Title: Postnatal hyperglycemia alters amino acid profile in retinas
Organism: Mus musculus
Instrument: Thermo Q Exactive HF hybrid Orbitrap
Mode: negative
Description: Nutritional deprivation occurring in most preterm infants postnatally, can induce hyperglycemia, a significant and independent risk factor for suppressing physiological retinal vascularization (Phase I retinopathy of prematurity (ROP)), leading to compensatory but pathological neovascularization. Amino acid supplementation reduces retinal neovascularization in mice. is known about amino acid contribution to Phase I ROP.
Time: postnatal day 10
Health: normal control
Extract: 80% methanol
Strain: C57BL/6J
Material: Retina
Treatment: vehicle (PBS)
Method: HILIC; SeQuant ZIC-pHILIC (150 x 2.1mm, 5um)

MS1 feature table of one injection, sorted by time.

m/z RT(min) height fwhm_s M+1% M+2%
266.0407 11.80 2.3e4 12 - -
124.9997 11.80 2.2e4 12 - -
226.0480 11.83 5.1e4 15 - -
93.0177 11.83 4.7e4 70 - -
228.0635 11.83 4.0e4 15 - -
283.1044 11.83 3.6e4 12 - -
96.9836 11.83 3.6e4 33 - -
94.9961 11.83 3.4e4 21 - -
91.0388 11.83 2.6e4 18 - -
121.0395 11.83 2.4e4 32 - -
127.8961 11.83 2.4e4 56 - -
279.0828 11.83 2.1e4 10 - -
89.0383 11.83 2.0e4 25 - -
135.0300 11.83 1.9e4 12 - -
243.9890 11.85 5.3e4 16 - -
301.0650 11.85 4.5e4 12 - -
248.0422 11.85 3.7e4 15 - -
462.1493 11.85 3.6e4 7 - -
180.9510 11.85 3.0e4 12 - -
96.9509 11.87 4.6e4 16 - -
137.1033 11.87 1.8e4 44 - -
91.0051 11.87 1.7e4 34 - -
264.1085 11.89 6.7e4 13 - -
116.0705 11.89 6.3e4 59 - -
343.0906 11.89 5.8e4 15 - -
101.0596 11.89 3.7e4 23 - -
88.0544 11.89 2.5e4 13 - -
150.0331 11.92 9.1e4 15 - -
132.1116 11.92 6.4e4 10 29 -
88.0241 11.92 3.5e4 17 - -
257.0903 11.92 3.1e4 10 - -
440.1106 11.92 2.7e4 10 - -
187.9868 11.95 6.4e4 14 - -
346.0550 11.95 6.4e4 16 - -
448.1336 11.95 6.0e4 9 - -
358.1367 11.95 4.6e4 9 - -
279.0265 11.95 4.0e4 13 - -
216.0118 11.95 3.5e4 14 - -
257.0444 11.95 3.0e4 13 - -
272.0538 11.95 2.9e4 14 - -
161.0556 11.95 2.7e4 11 - -
183.0400 11.95 2.5e4 13 - -
142.0498 11.95 2.4e4 11 - -
139.0436 11.95 1.8e4 12 - -
294.0409 11.95 1.7e4 6 - -
133.0261 11.97 1.5e5 14 - -
136.0360 11.97 4.8e4 13 - -
350.1137 11.97 2.8e4 9 - -
278.0513 11.97 2.4e4 14 - -
299.0662 11.97 2.3e4 10 - -
124.0315 11.97 2.2e4 13 - -
412.0775 11.97 2.2e4 12 - -
354.0723 11.97 2.2e4 10 - -
131.6129 11.97 1.8e4 12 - -
265.0674 12.00 1.5e5 12 - -
290.0338 12.00 1.2e5 16 10 -
92.0463 12.00 7.3e4 13 - -
397.1140 12.00 3.9e4 13 - -
267.0718 12.00 3.7e4 13 - -
88.0540 12.00 3.7e4 9 - -
210.0192 12.00 2.9e4 10 - -
326.0256 12.00 2.9e4 9 - -
321.1300 12.00 2.6e4 12 - -
440.1551 12.00 2.3e4 9 - -
89.0384 12.00 2.1e4 18 - -
137.0684 12.00 2.1e4 13 - -
192.9874 12.00 2.0e4 13 - -
100.0392 12.00 2.0e4 49 - -
303.0144 12.00 1.9e4 9 - -
191.0550 12.00 1.7e4 19 - -
324.0570 12.02 1.2e5 13 21 -
347.0859 12.02 8.5e4 11 - -
80.9640 12.02 7.4e4 51 - -
194.0120 12.02 7.4e4 10 - -
308.0984 12.02 4.9e4 13 - -
474.1462 12.02 4.5e4 11 - -
296.0207 12.02 3.8e4 10 - -
384.0312 12.02 3.8e4 10 - -
261.0724 12.02 3.5e4 10 - -
186.0398 12.02 2.7e4 12 - -
309.0541 12.02 2.4e4 9 - -
256.2359 12.02 2.3e4 58 - -
431.0911 12.02 1.7e4 14 - -
231.9548 12.02 1.7e4 10 - -
211.0006 12.04 7.2e4 15 - -
386.0621 12.04 5.5e4 9 - -
401.0254 12.04 5.3e4 10 - -
369.0677 12.04 5.1e4 11 - -
504.0775 12.04 4.4e4 11 19 -
308.0621 12.04 4.1e4 13 - -
343.0198 12.04 3.8e4 9 - -
459.0311 12.04 3.8e4 10 - -
305.9951 12.04 3.6e4 11 - -
254.0334 12.04 3.1e4 10 - -
177.0393 12.04 3.1e4 29 - -
107.0351 12.04 3.0e4 25 - -
77.0273 12.04 2.9e4 18 - -
254.0149 12.04 2.9e4 16 - -
354.0264 12.04 2.7e4 13 - -
209.0117 12.04 2.6e4 16 - -
202.0348 12.04 2.5e4 10 - -
88.9869 12.04 2.3e4 25 - -
327.0624 12.04 2.2e4 13 - -
91.0387 12.04 2.0e4 33 - -
138.9791 12.04 1.8e4 10 - -
372.1146 12.06 1.5e5 13 15 -
323.0551 12.06 1.4e5 13 - -
96.9762 12.06 7.8e4 99 - -
444.0676 12.06 7.3e4 10 - -
248.9833 12.06 5.6e4 10 - -
306.9889 12.06 3.6e4 12 - -
86.0235 12.06 3.5e4 48 - -
489.1395 12.06 3.5e4 15 - -
74.0119 12.06 3.1e4 18 - -
429.1042 12.06 3.1e4 9 - -
454.1329 12.06 2.5e4 13 - -
179.0551 12.06 2.4e4 38 - -
339.0628 12.06 2.4e4 13 - -
170.9645 12.06 2.4e4 11 - -
119.0338 12.06 2.3e4 51 - -
223.0452 12.06 2.3e4 19 - -
116.0453 12.06 2.3e4 13 - -
104.0530 12.06 2.1e4 12 - -
215.0449 12.06 1.8e4 19 - -
291.0831 12.06 1.7e4 10 - -
249.9842 12.09 7.2e4 17 - -
190.0637 12.09 2.8e4 17 - -
495.0421 12.09 2.8e4 10 - -
74.0353 12.09 2.3e4 6 - -
302.0726 12.09 1.8e4 9 - -
366.0497 12.11 7.7e4 15 - -
182.0119 12.11 6.6e4 12 - -
236.0299 12.11 5.6e4 13 - -
304.0783 12.11 3.5e4 13 - -
456.0661 12.11 3.2e4 9 - -
94.9626 12.11 3.2e4 17 - -
363.9831 12.11 2.8e4 15 - -
446.1182 12.11 2.8e4 8 - -
366.0386 12.11 2.5e4 9 - -
411.0906 12.11 1.7e4 7 - -
538.0845 12.11 1.7e4 8 - -
448.0039 12.11 1.7e4 10 - -
146.0270 12.13 1.4e5 17 - -
430.1020 12.13 1.1e5 11 29 -
239.0767 12.13 8.8e4 15 9 -
166.0136 12.13 5.5e4 21 - -
420.0369 12.13 5.4e4 12 41 -
162.0397 12.13 5.3e4 19 - -
307.1143 12.13 5.2e4 16 - -
489.1603 12.13 4.6e4 12 - -
336.0394 12.13 3.1e4 20 - -
504.1235 12.13 2.8e4 11 - -
144.0267 12.13 2.4e4 15 - -
405.0736 12.13 2.2e4 10 - -
553.0480 12.13 2.2e4 9 - -
149.0444 12.13 2.2e4 16 - -
170.9960 12.13 2.1e4 15 - -
192.0128 12.16 1.6e5 17 6 -
259.0220 12.16 7.5e4 13 - -
68.0493 12.16 6.2e4 17 - -
112.0177 12.16 5.0e4 15 - -
399.1187 12.16 4.9e4 16 - -
189.9698 12.16 3.4e4 17 - -
159.9917 12.16 2.9e4 12 - -
243.0981 12.16 2.8e4 16 - -
344.1196 12.16 2.2e4 8 - -
221.0660 12.16 2.1e4 39 - -
149.0308 12.16 1.7e4 14 - -
385.0502 12.19 1.0e5 13 24 11
428.0262 12.19 6.7e4 17 - -
514.0537 12.19 6.0e4 9 43 -
146.9962 12.19 5.2e4 17 - -
116.9950 12.19 3.8e4 12 - -
549.1009 12.19 2.7e4 13 - -
401.0057 12.19 2.5e4 15 - -
122.0236 12.19 2.4e4 22 - -
260.0228 12.19 2.3e4 13 - -
208.0171 12.19 1.8e4 20 - -
296.0861 12.21 5.2e4 15 - -
429.0579 12.21 4.6e4 14 - -
112.0609 12.21 3.8e4 24 - -
383.0387 12.21 3.0e4 13 - -
256.0935 12.21 2.9e4 13 - -
275.1012 12.21 2.6e4 12 - -
485.1401 12.21 2.3e4 12 - -
190.0653 12.21 2.2e4 14 - -
247.0485 12.21 1.9e4 16 - -
150.9933 12.24 5.4e4 17 - -
111.0188 12.24 4.1e4 39 - -
136.5474 12.24 1.9e4 13 - -
465.1295 12.24 1.8e4 10 - -
147.0602 12.26 5.8e4 6 - -
192.0169 12.26 4.1e4 13 - -
250.0928 12.26 3.4e4 13 - -
103.0389 12.29 1.1e5 18 - -
191.9963 12.29 6.2e4 15 - -
338.0550 12.29 5.8e4 12 - -
185.0558 12.29 5.5e4 14 - -
232.0099 12.29 4.6e4 14 - -
96.9589 12.29 2.1e4 52 - -
